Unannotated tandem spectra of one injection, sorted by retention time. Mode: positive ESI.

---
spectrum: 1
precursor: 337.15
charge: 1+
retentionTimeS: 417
msms:
- [132.9954, 160]
- [142.9797, 195]
- [144.9953, 139]
- [156.9955, 202]
- [159.0110, 575]
- [167.0158, 146]
- [168.9956, 144]
- [169.0323, 138]
- [171.0110, 327]
- [172.9902, 347]
- [174.9901, 175]
- [176.9853, 739]
- [179.0162, 147]
- [185.0263, 154]
- [187.0058, 418]
- [189.0056, 148]
- [191.0008, 999]
- [201.0214, 148]
- [203.0013, 151]
- [205.0163, 270]
- [211.0059, 140]
- [227.0373, 413]

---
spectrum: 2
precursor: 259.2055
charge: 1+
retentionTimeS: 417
msms:
- [69.0704, 246]
- [71.0497, 165]
- [81.0703, 188]
- [85.0653, 195]
- [95.0858, 236]
- [107.0858, 145]
- [109.1014, 158]
- [119.0856, 323]
- [123.1169, 999]
- [133.1012, 240]
- [135.0805, 222]
- [137.0960, 180]
- [145.1011, 260]
- [147.1167, 138]
- [159.1167, 282]
- [161.1322, 196]
- [171.1166, 160]
- [175.1480, 777]
- [185.1324, 154]
- [201.1636, 331]
- [241.1951, 162]
- [259.2054, 903]

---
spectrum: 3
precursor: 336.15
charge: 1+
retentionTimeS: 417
msms:
- [131.0002, 207]
- [140.9846, 179]
- [143.0000, 196]
- [155.0002, 257]
- [157.0158, 628]
- [159.0114, 266]
- [165.0208, 183]
- [167.0002, 185]
- [169.0159, 306]
- [170.9950, 317]
- [171.0113, 196]
- [172.9904, 209]
- [174.9902, 787]
- [176.9854, 417]
- [185.0108, 416]
- [187.0064, 203]
- [189.0057, 999]
- [191.0007, 575]
- [203.0211, 233]
- [205.0157, 160]
- [225.0417, 387]
- [227.0376, 228]

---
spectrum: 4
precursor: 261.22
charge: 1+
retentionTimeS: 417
msms:
- [67.0549, 371]
- [79.0547, 294]
- [81.0704, 583]
- [93.0704, 576]
- [95.0859, 514]
- [107.0859, 545]
- [109.1015, 365]
- [119.0857, 334]
- [121.1014, 734]
- [131.0857, 367]
- [133.1013, 339]
- [135.1168, 536]
- [145.1012, 352]
- [147.1168, 310]
- [149.1327, 342]
- [159.1169, 324]
- [161.1325, 354]
- [163.1483, 371]
- [173.1327, 391]
- [215.1797, 382]
- [243.2108, 999]
- [261.2214, 564]

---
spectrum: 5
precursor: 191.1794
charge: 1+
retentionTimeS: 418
msms:
- [55.0549, 61]
- [67.0550, 34]
- [69.0705, 210]
- [79.0548, 33]
- [81.0705, 94]
- [83.0860, 143]
- [93.0704, 169]
- [95.0860, 587]
- [96.0893, 39]
- [97.1016, 90]
- [107.0859, 350]
- [109.1015, 318]
- [121.1014, 673]
- [122.1047, 41]
- [123.1171, 58]
- [135.1169, 539]
- [136.1200, 41]
- [149.1325, 139]
- [163.1479, 29]
- [173.1326, 39]
- [191.1795, 999]

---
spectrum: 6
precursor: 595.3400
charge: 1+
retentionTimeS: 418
msms:
- [126.1027, 78]
- [245.0471, 60]
- [261.0781, 122]
- [262.0858, 232]
- [263.0922, 72]
- [280.0967, 220]
- [281.1047, 133]
- [294.0760, 432]
- [447.2148, 72]
- [449.2349, 291]
- [450.2418, 225]
- [451.2513, 226]
- [452.2555, 61]
- [463.2522, 96]
- [465.2667, 646]
- [466.2706, 157]
- [467.2831, 999]
- [468.2857, 227]
- [491.2571, 139]
- [511.2720, 139]
- [529.2826, 69]
- [531.2990, 286]

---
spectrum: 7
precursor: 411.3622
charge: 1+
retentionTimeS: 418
msms:
- [69.0704, 139]
- [81.0704, 383]
- [93.0702, 236]
- [95.0859, 885]
- [107.0858, 588]
- [109.1014, 462]
- [119.0857, 236]
- [121.1013, 564]
- [123.1170, 212]
- [133.1012, 216]
- [135.1168, 360]
- [147.1167, 236]
- [149.1324, 546]
- [161.1324, 249]
- [163.1480, 999]
- [175.1481, 301]
- [177.1637, 412]
- [187.1481, 167]
- [189.1637, 489]
- [191.1793, 181]
- [203.1794, 415]
- [411.3613, 212]

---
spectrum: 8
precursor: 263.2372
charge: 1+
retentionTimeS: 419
msms:
- [55.0550, 104]
- [57.0707, 135]
- [67.0550, 689]
- [69.0706, 210]
- [79.0549, 138]
- [81.0705, 999]
- [83.0861, 208]
- [93.0704, 211]
- [95.0860, 985]
- [107.0860, 174]
- [109.1016, 578]
- [119.0859, 151]
- [121.1015, 222]
- [123.1171, 243]
- [133.1014, 194]
- [135.1170, 151]
- [147.1171, 146]
- [149.1326, 115]
- [161.1326, 146]
- [175.1485, 112]
- [245.2265, 195]
- [263.2371, 230]

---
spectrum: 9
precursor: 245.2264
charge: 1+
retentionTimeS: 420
msms:
- [67.0549, 373]
- [69.0705, 253]
- [79.0547, 248]
- [81.0704, 578]
- [91.0546, 283]
- [93.0703, 477]
- [95.0860, 652]
- [105.0702, 242]
- [107.0859, 389]
- [109.1014, 278]
- [119.0857, 406]
- [121.1014, 685]
- [123.1170, 172]
- [133.1013, 739]
- [135.1169, 300]
- [147.1168, 560]
- [149.1325, 285]
- [161.1325, 867]
- [163.1481, 434]
- [175.1482, 558]
- [189.1637, 202]
- [245.2263, 999]

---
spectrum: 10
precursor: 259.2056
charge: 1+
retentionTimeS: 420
msms:
- [69.0704, 253]
- [71.0496, 211]
- [85.0652, 215]
- [95.0857, 150]
- [107.0856, 144]
- [109.1013, 155]
- [119.0856, 334]
- [121.1009, 147]
- [123.1168, 250]
- [133.1011, 244]
- [145.1008, 259]
- [147.1167, 129]
- [157.1012, 126]
- [159.1166, 326]
- [161.1321, 212]
- [171.1164, 142]
- [173.1323, 125]
- [175.1478, 999]
- [176.1521, 137]
- [185.1320, 200]
- [201.1634, 300]
- [259.2052, 420]

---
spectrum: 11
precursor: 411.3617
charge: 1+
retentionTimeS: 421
msms:
- [81.0703, 435]
- [93.0702, 241]
- [95.0858, 999]
- [105.0701, 147]
- [107.0857, 647]
- [109.1013, 537]
- [119.0856, 253]
- [121.1011, 573]
- [123.1169, 210]
- [133.1010, 224]
- [135.1168, 377]
- [147.1166, 169]
- [149.1323, 435]
- [161.1324, 224]
- [163.1479, 830]
- [164.1512, 190]
- [175.1478, 243]
- [177.1636, 245]
- [187.1476, 141]
- [189.1635, 420]
- [191.1794, 153]
- [203.1791, 279]

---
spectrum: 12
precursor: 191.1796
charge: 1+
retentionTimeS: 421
msms:
- [55.0549, 68]
- [57.0707, 42]
- [67.0548, 30]
- [69.0706, 255]
- [79.0548, 37]
- [81.0705, 104]
- [83.0862, 163]
- [93.0704, 218]
- [95.0861, 721]
- [96.0893, 33]
- [97.1017, 107]
- [107.0860, 418]
- [109.1016, 375]
- [121.1015, 760]
- [122.1049, 57]
- [123.1172, 61]
- [135.1171, 632]
- [136.1202, 48]
- [149.1327, 148]
- [191.1797, 999]

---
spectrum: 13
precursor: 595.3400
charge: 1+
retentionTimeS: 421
msms:
- [126.1025, 109]
- [245.0476, 127]
- [245.0840, 75]
- [261.0788, 159]
- [262.0859, 213]
- [263.0940, 87]
- [280.0969, 225]
- [281.1051, 169]
- [294.0763, 438]
- [432.1954, 116]
- [434.2102, 69]
- [436.2297, 72]
- [447.2187, 108]
- [449.2354, 749]
- [450.2408, 267]
- [451.2515, 274]
- [452.2568, 74]
- [463.2507, 117]
- [465.2682, 323]
- [466.2703, 97]
- [467.2835, 999]
- [468.2866, 174]

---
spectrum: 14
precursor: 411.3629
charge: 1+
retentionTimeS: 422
msms:
- [69.0704, 123]
- [81.0704, 346]
- [93.0704, 229]
- [95.0860, 999]
- [105.0703, 119]
- [107.0859, 593]
- [109.1015, 484]
- [119.0857, 213]
- [121.1014, 551]
- [123.1170, 229]
- [133.1012, 228]
- [135.1169, 360]
- [147.1168, 215]
- [149.1325, 465]
- [161.1325, 272]
- [163.1481, 880]
- [175.1482, 267]
- [177.1638, 244]
- [187.1483, 137]
- [189.1638, 390]
- [191.1797, 159]
- [203.1795, 288]

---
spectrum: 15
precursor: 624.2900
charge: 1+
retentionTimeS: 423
msms:
- [204.1130, 209]
- [487.2534, 44]
- [517.2599, 141]
- [518.2639, 83]
- [533.2557, 110]
- [534.2584, 68]
- [561.2498, 999]
- [562.2527, 696]
- [563.2600, 174]
- [564.2684, 56]
- [573.2493, 52]
- [606.4993, 51]

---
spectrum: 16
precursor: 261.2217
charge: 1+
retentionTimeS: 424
msms:
- [55.0550, 178]
- [67.0550, 474]
- [69.0706, 203]
- [79.0549, 519]
- [81.0705, 701]
- [91.0548, 223]
- [93.0704, 999]
- [95.0861, 670]
- [105.0704, 234]
- [107.0860, 838]
- [109.1016, 315]
- [119.0860, 260]
- [121.1016, 760]
- [133.1015, 256]
- [135.1171, 623]
- [145.1013, 211]
- [147.1171, 191]
- [149.1326, 342]
- [159.1173, 180]
- [161.1327, 212]
- [243.2111, 245]
- [261.2218, 396]

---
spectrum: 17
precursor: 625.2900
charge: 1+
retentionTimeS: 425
msms:
- [204.1133, 516]
- [205.1183, 77]
- [488.2571, 42]
- [518.2637, 143]
- [519.2672, 54]
- [534.2594, 116]
- [535.2626, 47]
- [552.2744, 41]
- [561.2500, 84]
- [562.2534, 999]
- [563.2562, 511]
- [564.2656, 125]
- [565.2762, 64]
- [574.2522, 49]
- [606.4995, 121]
- [607.5034, 72]

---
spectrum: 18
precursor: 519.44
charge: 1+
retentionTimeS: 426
msms:
- [179.1051, 60]
- [180.1130, 291]
- [194.1287, 64]
- [222.1236, 999]
- [223.1268, 185]

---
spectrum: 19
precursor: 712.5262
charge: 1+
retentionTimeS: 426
msms:
- [190.1337, 999]
- [191.1372, 59]
- [712.5258, 394]

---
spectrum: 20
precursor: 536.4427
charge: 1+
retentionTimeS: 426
msms:
- [156.0768, 201]
- [180.1131, 165]
- [198.1239, 63]
- [222.1237, 319]
- [240.1343, 999]
- [241.1375, 86]
- [258.1445, 47]

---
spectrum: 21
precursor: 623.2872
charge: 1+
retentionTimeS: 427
msms:
- [204.1131, 999]
- [205.1209, 71]
- [517.2608, 68]
- [533.2560, 58]
- [561.2498, 591]
- [562.2529, 159]
- [563.2653, 54]
- [588.4888, 124]
- [606.4993, 466]

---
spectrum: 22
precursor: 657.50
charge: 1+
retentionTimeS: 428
msms:
- [99.0682, 20]
- [140.0816, 24]
- [184.1080, 15]
- [206.1292, 19]
- [208.1445, 329]
- [209.1474, 46]
- [224.1396, 61]
- [225.1465, 29]
- [226.1543, 29]
- [431.3524, 16]
- [572.4432, 21]
- [573.4453, 16]
- [638.4890, 24]
- [639.4934, 19]
- [657.5031, 999]

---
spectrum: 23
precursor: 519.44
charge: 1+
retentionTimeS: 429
msms:
- [126.1027, 52]
- [179.1051, 52]
- [180.1130, 304]
- [181.1165, 41]
- [194.1287, 68]
- [222.1236, 999]
- [223.1268, 176]
- [240.1342, 43]

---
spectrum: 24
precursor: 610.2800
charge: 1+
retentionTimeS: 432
msms:
- [476.2154, 321]
- [477.2211, 309]
- [485.2346, 436]
- [486.2451, 270]
- [499.2132, 250]
- [500.2180, 201]
- [503.2456, 434]
- [504.2529, 357]
- [515.2449, 558]
- [516.2484, 350]
- [521.2600, 271]
- [522.2637, 185]
- [531.2401, 999]
- [532.2430, 811]
- [549.2495, 280]
- [550.2571, 750]
- [551.2610, 449]
- [559.2345, 587]
- [560.2377, 513]
- [591.2608, 330]
- [592.2640, 301]
- [610.2748, 330]

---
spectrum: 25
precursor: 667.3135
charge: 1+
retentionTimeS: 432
msms:
- [204.1134, 185]
- [459.2170, 67]
- [460.2253, 73]
- [461.2338, 110]
- [473.2345, 55]
- [487.2512, 43]
- [533.2558, 371]
- [534.2595, 99]
- [575.2665, 42]
- [593.2768, 394]
- [594.2802, 105]
- [607.2924, 999]
- [608.2954, 297]
- [635.2877, 51]
- [667.3140, 266]

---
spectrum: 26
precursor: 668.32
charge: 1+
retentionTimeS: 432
msms:
- [126.1028, 78]
- [204.1133, 112]
- [459.2168, 54]
- [460.2243, 121]
- [461.2321, 170]
- [462.2370, 78]
- [473.2344, 64]
- [474.2387, 41]
- [487.2495, 41]
- [533.2553, 438]
- [534.2586, 284]
- [535.2649, 50]
- [593.2765, 420]
- [594.2795, 295]
- [595.2823, 41]
- [607.2921, 999]
- [608.2953, 782]
- [609.2982, 132]
- [635.2865, 44]
- [636.2912, 42]
- [668.3160, 219]

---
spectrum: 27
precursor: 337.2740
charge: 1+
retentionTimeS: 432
msms:
- [67.0549, 731]
- [69.0706, 193]
- [79.0548, 228]
- [81.0704, 999]
- [83.0861, 156]
- [93.0703, 397]
- [95.0860, 891]
- [107.0860, 427]
- [109.1015, 545]
- [119.0858, 164]
- [121.1014, 408]
- [123.1171, 332]
- [131.0856, 148]
- [133.1014, 150]
- [135.1171, 372]
- [147.1170, 137]
- [149.1325, 273]
- [159.1168, 182]
- [163.1480, 138]
- [173.1326, 187]
- [187.1481, 142]
- [261.2215, 341]

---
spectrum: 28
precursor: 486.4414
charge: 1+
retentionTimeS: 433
msms:
- [84.0812, 80]
- [180.1492, 75]
- [192.1129, 999]
- [193.1165, 71]
- [206.1287, 271]
- [207.1363, 979]
- [208.1439, 520]
- [209.1474, 42]
- [458.4466, 92]
- [486.4436, 266]

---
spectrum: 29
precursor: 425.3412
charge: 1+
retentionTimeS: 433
msms:
- [69.0704, 227]
- [81.0703, 352]
- [83.0859, 208]
- [93.0702, 227]
- [95.0858, 756]
- [105.0700, 162]
- [107.0857, 504]
- [109.1013, 999]
- [119.0855, 385]
- [121.1012, 818]
- [123.1169, 270]
- [133.1011, 589]
- [135.1167, 447]
- [147.1166, 412]
- [149.1322, 290]
- [161.1323, 547]
- [163.1479, 199]
- [175.1479, 315]
- [187.1481, 159]
- [189.1636, 250]
- [201.1638, 158]
- [203.1792, 262]

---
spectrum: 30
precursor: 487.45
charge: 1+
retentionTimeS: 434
msms:
- [84.0813, 75]
- [180.1497, 77]
- [192.1133, 999]
- [193.1168, 155]
- [206.1290, 251]
- [207.1367, 923]
- [208.1438, 556]
- [209.1479, 84]
- [458.4474, 68]
- [487.4460, 119]

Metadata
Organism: Euphorbiaceae
Instrument: Q-Exactive Plus
Preparation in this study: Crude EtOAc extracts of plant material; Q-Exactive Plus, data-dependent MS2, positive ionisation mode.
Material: plant crude extract
Method: Q-Exactive Plus, ddMS2, positive mode
Setting: New Caledonia
Extract: ethyl acetate
Dataset: New Caledonian Euphorbiaceae part1
Keywords: euphorbiaceae, new-caledonia
